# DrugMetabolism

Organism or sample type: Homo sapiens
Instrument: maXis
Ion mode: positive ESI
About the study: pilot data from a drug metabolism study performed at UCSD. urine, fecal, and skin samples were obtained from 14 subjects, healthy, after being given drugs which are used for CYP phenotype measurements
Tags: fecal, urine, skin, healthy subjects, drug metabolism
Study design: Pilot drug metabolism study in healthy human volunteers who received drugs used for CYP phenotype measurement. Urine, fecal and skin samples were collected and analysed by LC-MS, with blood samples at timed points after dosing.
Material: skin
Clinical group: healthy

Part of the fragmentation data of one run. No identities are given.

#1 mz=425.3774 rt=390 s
strong (>30%): 180.990 407.372 425.383
medium (5-30%): 95.079 121.095 123.108 133.100 135.111 137.130 175.151 189.166 191.177 205.193 207.175 217.192 221.189 231.217 237.062 245.224 261.228 269.225 271.241 273.260 285.254 286.263 353.176 408.369 423.368

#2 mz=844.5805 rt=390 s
strong (>30%): 844.578
medium (5-30%): 842.101 842.605
weak (<5%): 115.074 117.087 186.123 215.146 233.171 302.209 302.717 331.203 365.128 389.257 445.286 447.290 448.298 679.462 682.634 737.513 738.497 769.537 795.551 833.601 840.672 841.101 841.628 841.752 841.907

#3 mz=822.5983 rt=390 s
strong (>30%): 115.073 117.088 137.103 166.127 175.131 204.153 233.173 262.193 291.216
medium (5-30%): 87.040 99.076 101.093 108.082 157.121 158.122 159.135 195.148 231.159 234.177 291.720 320.232 349.258 407.295 425.311 503.353 541.393 599.438 657.477

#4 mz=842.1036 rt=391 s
strong (>30%): 215.147 621.419 842.103
medium (5-30%): 101.095 117.085 157.118 233.178 234.181 269.242 280.172 292.223 302.711 365.137 389.253 390.243 499.325 563.380 664.626 677.460 678.486 679.460 680.462 737.495 738.504 796.548 839.634 839.664 840.597

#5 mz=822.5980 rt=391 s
strong (>30%): 108.082 115.072 117.088 137.104 157.119 166.125 175.131 195.147 204.153 233.172 262.195 291.218
medium (5-30%): 87.039 99.076 101.092 118.092 159.137 224.169 231.156 234.178 291.719 320.237 349.258 367.269 407.301 425.307 465.345 483.357

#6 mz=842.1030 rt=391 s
strong (>30%): 175.130 186.124 233.186 563.385 679.465 839.659 842.097
medium (5-30%): 81.026 115.068 117.091 157.109 206.141 215.145 243.154 273.185 302.700 322.245 360.253 365.132 389.774 447.289 505.337 621.423 680.501 795.505 795.554 837.725 839.147

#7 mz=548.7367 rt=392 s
strong (>30%): 108.083 117.087 118.091 137.104 166.124 175.130 233.175
medium (5-30%): 81.068 87.038 115.077 133.083 137.078 157.119 159.131 195.148 199.178 204.157 291.213 294.273 298.348 337.105 349.259 367.283 425.323 450.962 483.359 484.374 529.498

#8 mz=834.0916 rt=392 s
strong (>30%): 99.076 115.071 117.088 157.101 157.119 175.130 186.123 215.143 233.173 244.166 273.187 302.207 331.229 389.252 447.297 505.337 563.377 621.421 679.460 737.498 795.543 830.055 830.555
medium (5-30%): 101.092 185.113 243.157 302.709 360.251

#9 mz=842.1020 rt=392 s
strong (>30%): 115.073 157.121 186.122 215.143 331.226 505.333 563.376 679.453 737.502 796.551 839.655 842.101
medium (5-30%): 87.040 99.073 133.084 175.129 233.175 244.170 273.184 389.254 447.300 621.415 677.440 738.509 795.560 833.590 837.270 840.589

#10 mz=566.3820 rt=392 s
strong (>30%): 291.195
medium (5-30%): 121.061 137.056 138.051 179.069 193.771 249.186 292.197
weak (<5%): 163.073 264.271 293.205 409.271

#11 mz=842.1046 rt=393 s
strong (>30%): 117.089 233.176 447.293 563.377 839.671 842.107
medium (5-30%): 99.078 102.096 157.098 159.139 175.131 186.123 214.132 215.146 244.172 273.189 302.206 302.712 331.226 360.255 505.346 621.419 622.408 679.461 737.504 795.544 833.582 839.618

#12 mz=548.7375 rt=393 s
strong (>30%): 108.081 117.087 137.104 175.132
medium (5-30%): 79.062 87.038 99.077 115.070 157.121 166.129 204.152 225.225 231.162 233.177 241.145 261.140 264.272 269.250 271.068 271.201 291.220 298.352 309.229 337.106 367.270 401.344 483.377 545.347

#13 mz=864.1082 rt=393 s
strong (>30%): 117.086 175.130 186.123 215.145 233.176 244.166 273.188 302.209 331.213 389.253 563.377 621.420 737.502
medium (5-30%): 101.092 115.072 159.136 360.243 418.287 447.302 505.330 506.346 543.378 564.377 679.441 679.470 795.547 833.592 861.614

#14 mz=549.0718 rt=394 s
strong (>30%): 108.083 115.071 117.088 137.105 166.128 175.132 233.174
medium (5-30%): 75.040 81.069 87.039 99.076 101.090 118.090 151.110 157.119 163.073 176.132 193.776 195.156 234.183 239.193 251.168 291.219 298.345 337.104 344.059 367.269 425.308

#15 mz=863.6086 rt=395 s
strong (>30%): 215.143 233.177 244.165 273.187 331.229 389.247 447.292 679.458
medium (5-30%): 99.077 117.086 175.132 186.122 302.210 311.214 349.259 360.249 418.291 505.335 563.378 621.418 622.408 737.499 738.504 795.535 834.085 853.586 859.659 861.668

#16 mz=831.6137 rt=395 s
strong (>30%): 101.092 117.087 157.103 157.116 175.131 186.123 215.143 233.174 244.166 273.187 302.209 302.711 331.226 389.252 447.294 505.335 563.372 621.419 679.461 737.501 795.544 829.560 830.061
medium (5-30%): 99.077 115.073 264.179 291.219 313.199

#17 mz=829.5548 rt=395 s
strong (>30%): 117.087 175.132 186.123 215.143 244.166 273.187 389.254 447.293 505.335 563.379 621.417 679.462 737.500 795.544 829.555
medium (5-30%): 99.076 101.092 157.117 206.140 233.174 235.154 291.216 302.207 302.713 445.271 564.378 622.419 738.508

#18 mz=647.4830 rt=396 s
strong (>30%): 337.102
medium (5-30%): 117.092 173.154 175.131 233.174 338.109 644.435 644.513 645.476
weak (<5%): 115.069 255.235 645.964

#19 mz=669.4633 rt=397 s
strong (>30%): 667.549 669.464
medium (5-30%): 115.073 117.089 133.084 173.150 175.133 227.199 233.174 311.299 325.198 365.123 365.150 607.005 665.525 666.420 666.532 666.564 666.981 667.398 667.464
weak (<5%): 123.081 199.122 215.147 216.154 366.137 415.272 651.571

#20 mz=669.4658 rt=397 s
strong (>30%): 365.137 667.473 667.538 669.467
medium (5-30%): 108.079 139.110 157.097 166.119 175.133 185.015 195.102 202.127 209.080 233.004 235.168 294.197 307.740 309.284 325.203 339.264 346.245 399.123 427.378 448.292 633.617 652.460 662.161 666.494

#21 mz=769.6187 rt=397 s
strong (>30%): 767.598 769.619
medium (5-30%): 411.358 766.597
weak (<5%): 117.088 169.047 175.141 188.108 196.975 210.106 215.143 228.999 251.163 253.216 307.271 337.110 351.258 359.343 389.274 449.294 487.334 603.420 710.526 765.586 766.534

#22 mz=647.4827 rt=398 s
strong (>30%): 337.105
medium (5-30%): 115.107 117.087 175.131 283.240 283.261 338.108 644.515 645.516
weak (<5%): 217.107 233.172 255.230 643.478

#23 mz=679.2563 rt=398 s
strong (>30%): 337.103 365.136
medium (5-30%): 227.201 338.107 366.139
weak (<5%): 117.088 367.139 677.533

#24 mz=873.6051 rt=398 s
strong (>30%): 873.598
medium (5-30%): 870.611 870.658 871.125 871.634
weak (<5%): 117.088 160.987 175.136 215.144 217.098 244.171 286.855 314.302 325.187 352.253 363.914 381.666 391.065 527.368 623.047 634.954 679.445 835.316 843.577 854.579 864.895 870.822 872.076

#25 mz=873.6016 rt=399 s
strong (>30%): 873.601
medium (5-30%): 244.169 869.662 870.672 871.130 871.618
weak (<5%): 87.040 99.077 117.087 127.146 159.137 175.129 207.120 233.170 271.134 302.743 309.212 337.096 342.923 349.260 360.265 447.289 554.390 563.415 757.505 870.119 870.623 872.099

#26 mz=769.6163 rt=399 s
strong (>30%): 767.600 769.615
medium (5-30%): 283.266 766.587
weak (<5%): 87.038 101.094 117.084 135.076 151.114 156.097 158.984 168.037 194.991 214.980 217.207 233.108 254.215 264.190 327.200 332.958 337.164 338.235 365.127 563.465 680.462 765.573 765.609 766.530

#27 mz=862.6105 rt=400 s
strong (>30%): 99.077 115.073 117.086 175.130 185.114 186.123 206.139 215.146 233.171 244.166 272.180 273.186 302.206 387.234 389.248 447.296 505.340 621.420 679.463 737.501 858.576 859.078 859.577
medium (5-30%): 157.119 445.275 563.378 677.443 860.091

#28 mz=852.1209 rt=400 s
strong (>30%): 87.038 99.078 108.082 115.072 117.089 157.123 175.131 233.175 262.193 291.215 320.240 349.261
medium (5-30%): 101.090 133.079 137.106 159.134 166.126 195.143 200.123 203.143 204.153 224.172 234.175 271.195 367.267 465.343 599.436 850.570

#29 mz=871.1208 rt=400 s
strong (>30%): 117.087 157.123 185.115 186.121 227.205 244.167 505.336 562.354 563.377 795.540 867.686 868.645 871.124
medium (5-30%): 123.111 175.130 187.125 215.148 243.164 331.197 367.273 447.314 506.354 621.414 737.508 835.579 864.629 867.593 867.628

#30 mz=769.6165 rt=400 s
strong (>30%): 767.605 769.614
medium (5-30%): 175.129 766.580
weak (<5%): 82.027 107.081 115.110 172.101 179.005 214.986 233.179 241.213 261.131 269.251 281.102 283.259 302.707 333.126 382.236 441.288 447.821 467.275 481.833 499.355 547.330 563.645 641.874 765.581

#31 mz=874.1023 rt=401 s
strong (>30%): 872.593 874.103
medium (5-30%): 871.124 871.627 872.124
weak (<5%): 99.079 117.088 157.104 175.130 186.123 206.138 217.101 273.187 302.202 389.265 447.313 505.331 505.852 563.386 675.383 679.454 853.584 862.651 863.130 870.095 870.632 870.677 872.486

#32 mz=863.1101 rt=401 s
strong (>30%): 101.092 115.073 117.088 157.100 157.121 175.128 185.113 186.123 214.136 215.145 233.175 243.160 244.165 273.188 301.200 302.208 331.232 389.259 447.292 505.339 563.374 621.419 679.455 737.494 795.542 859.081 859.582 860.084

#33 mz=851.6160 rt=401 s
strong (>30%): 101.091 115.070 117.087 137.104 157.118 175.132 204.152 233.173 262.196 291.213
medium (5-30%): 87.040 99.075 108.080 159.136 166.129 173.116 176.134 195.150 200.118 289.196 291.717 309.229 320.236 349.261 349.758 350.259 483.347 847.640

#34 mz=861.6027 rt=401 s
strong (>30%): 117.087 175.132 186.124 244.164 273.184 302.209 389.261 505.338 563.369 858.574 859.079 859.582
medium (5-30%): 99.076 115.072 215.145 233.174 301.199 331.225 418.288 445.277 447.297 561.357 621.416 679.462 680.459 737.501 795.540 858.656

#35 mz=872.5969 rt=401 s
strong (>30%): 872.594
medium (5-30%): 81.027 99.076 115.071 117.090 157.120 175.131 186.125 206.137 233.176 243.166 273.183 302.208 360.246 389.255 447.291 505.329 506.340 563.378 621.409 679.452 680.463 795.540 853.578 853.639 869.672 870.123 870.615

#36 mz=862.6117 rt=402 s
strong (>30%): 99.077 117.088 157.118 175.131 186.124 214.137 215.145 233.175 244.166 273.187 302.204 331.229 360.248 389.261 447.297 505.332 563.378 621.419 679.461 795.543 858.581 859.081 859.584 860.083
medium (5-30%): 185.116 291.214 331.731 737.503

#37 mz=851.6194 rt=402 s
strong (>30%): 87.039 99.077 108.082 115.071 117.087 137.104 166.128 175.131 233.176 262.197 291.218
medium (5-30%): 101.091 157.120 173.118 195.148 200.123 204.151 234.175 273.207 291.719 320.236 349.259 378.279 407.311 475.288 541.393 599.451 847.640

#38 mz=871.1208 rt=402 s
strong (>30%): 621.418 868.655 871.130
medium (5-30%): 87.038 99.073 117.087 175.129 186.121 215.138 302.207 331.234 389.253 447.299 463.316 505.332 561.370 679.461 680.479 737.508 738.487 765.821 769.724 795.541 862.611 863.600 865.606 868.044 869.566

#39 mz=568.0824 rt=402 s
strong (>30%): 108.082 117.088 137.103 175.128
medium (5-30%): 87.039 99.076 101.092 115.069 118.090 135.097 166.126 173.117 233.172 234.179 282.278 291.208 299.311 309.235 327.164 395.346 425.293 483.353 507.548 564.651 565.397 565.468 565.562 566.483

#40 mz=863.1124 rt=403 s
strong (>30%): 101.091 117.088 175.131 186.123 215.144 233.174 244.165 273.188 302.209 331.227 360.247 389.255 447.295 505.335 563.376 621.418 679.455 737.501 795.536 859.082 859.582
medium (5-30%): 99.077 115.073 157.100 157.120 159.136 853.581 860.081

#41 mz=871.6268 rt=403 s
strong (>30%): 87.039 157.102 175.129 186.121 505.338 563.378 621.423 853.589 871.623
medium (5-30%): 99.078 115.069 117.093 177.117 206.138 233.174 244.166 273.188 389.250 447.291 677.445 679.470 737.506 795.534 796.551 863.114 867.636 868.641 870.113

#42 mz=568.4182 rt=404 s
strong (>30%): 108.081 117.088 137.103 175.133 411.357
medium (5-30%): 87.040 99.078 109.091 115.072 135.104 157.125 166.126 193.142 195.147 231.153 233.175 234.166 282.281 291.211 299.302 320.238 367.268 368.266 412.373 484.359 565.484 566.575 568.418

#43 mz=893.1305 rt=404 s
strong (>30%): 117.089 157.104 175.131 186.123 233.170 244.166 273.185 302.205 331.227 389.250 418.291 447.294 505.341 563.372 621.427 622.422 862.617
medium (5-30%): 101.092 215.144 309.223 360.249 371.090 390.265 619.405 679.455 795.534 796.551 853.584

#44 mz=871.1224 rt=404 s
strong (>30%): 871.122
medium (5-30%): 99.078 101.093 117.086 175.128 186.120 206.137 233.171 244.162 291.221 302.710 313.201 331.209 389.262 447.292 505.337 563.382 621.418 679.462 680.467 737.496 738.507 795.543 853.587 863.109 863.599 867.658 868.652

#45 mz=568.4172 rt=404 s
strong (>30%): 108.082 117.088 137.104 175.130 233.174 411.362
medium (5-30%): 87.037 88.042 99.078 115.070 118.091 157.120 166.126 195.150 204.153 232.112 262.198 273.158 282.283 291.216 310.309 367.271 368.276 412.356 483.350 547.521 565.475 566.569

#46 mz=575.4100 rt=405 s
strong (>30%): 108.082 115.074 117.087 137.100 157.119 166.127 175.134 176.788 186.121 195.807 215.152 337.105 412.367 575.411
medium (5-30%): 79.063 87.040 157.103 159.137 195.145 196.138 233.177 261.110 273.184 411.367 447.292 505.331 563.366 573.450

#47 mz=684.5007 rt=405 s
strong (>30%): 117.087 175.130 233.173 366.139 681.555
medium (5-30%): 87.037 99.077 100.084 108.085 115.068 135.121 137.103 166.122 173.146 185.125 195.148 291.213 292.226 337.105 338.112 349.258 365.133 367.143 409.113 640.469 664.453 680.988 682.558

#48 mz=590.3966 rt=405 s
strong (>30%): 590.400
medium (5-30%): 117.088 174.069 232.112 261.138 262.134 358.202
weak (<5%): 157.106 177.098 206.095 215.146 233.165 244.164 247.051 249.063 279.060 310.315 319.688 359.285 413.014 494.120 505.342 529.469 541.272 544.254 561.319 580.402 588.484

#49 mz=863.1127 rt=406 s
strong (>30%): 99.076 101.090 117.087 175.132 186.122 215.145 233.173 244.165 273.188 302.207 331.230 389.254 447.293 505.338 563.380 621.418 679.458 737.500
medium (5-30%): 115.071 157.102 157.119 159.136 302.709 360.249 738.506 795.545 853.585 859.078

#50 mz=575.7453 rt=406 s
strong (>30%): 101.092 108.080 117.088 137.105 166.124 175.130 186.120 215.152 233.172 337.105
medium (5-30%): 87.040 157.115 168.060 176.790 195.804 206.135 231.162 244.161 251.185 261.106 302.201 331.222 338.113 389.252 429.284 447.288 505.340 563.386

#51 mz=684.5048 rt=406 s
strong (>30%): 99.075 108.081 115.072 117.089 137.105 166.128 175.130 233.172 367.143 681.557
medium (5-30%): 87.040 101.093 173.114 195.146 215.165 262.192 282.265 291.220 291.891 337.108 338.110 339.117 365.137 366.137 483.353 541.398 680.977 682.564
